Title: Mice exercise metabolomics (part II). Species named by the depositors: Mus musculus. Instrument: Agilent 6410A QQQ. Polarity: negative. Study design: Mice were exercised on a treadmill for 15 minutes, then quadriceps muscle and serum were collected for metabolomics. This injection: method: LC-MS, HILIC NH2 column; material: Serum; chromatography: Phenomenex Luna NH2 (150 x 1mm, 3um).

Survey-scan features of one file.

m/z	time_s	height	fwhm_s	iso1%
138.946	1584	2.1e3	49	-
174.068	1584	1.4e3	8	-
176.939	1585	2.1e3	91	-
354.862	1585	1.3e3	21	-
260.926	1588	1.3e3	15	-
270.888	1589	2.4e3	15	-
98.959	1589	1.8e3	210	-
254.968	1589	1.3e3	16	-
371.874	1589	1.3e3	31	-
192.910	1590	2.0e3	9	-
311.909	1591	2.1e3	170	-
371.878	1592	1.5e3	7	-
114.933	1592	1.0e3	29	-
293.900	1594	3.7e3	22	-
312.910	1594	1.8e3	15	-
174.066	1594	1.7e3	15	-
254.964	1594	1.4e3	40	-
275.890	1594	1.2e3	48	-
249.032	1595	1.6e3	9	-
126.915	1595	1.1e3	9	-
358.890	1596	1.1e3	24	-
192.913	1597	2.0e3	28	-
168.971	1598	2.0e3	23	-
312.909	1598	1.7e3	15	-
272.891	1598	1.1e3	26	-
967.004	1599	2.1e3	26	-
168.973	1600	1.7e3	48	-
288.922	1600	1.7e3	9	-
312.995	1601	2.4e3	47	-
196.915	1601	1.7e3	24	-
270.892	1602	2.2e3	37	-
294.900	1603	2.9e3	15	-
967.997	1604	1.1e3	13	-
345.019	1605	1.6e3	16	-
934.888	1606	1.2e3	10	-
176.992	1606	1.1e3	8	-
210.927	1607	3.7e3	34	-
247.058	1607	2.4e3	27	-
137.944	1607	2.1e3	215	-
209.079	1607	1.6e3	28	-
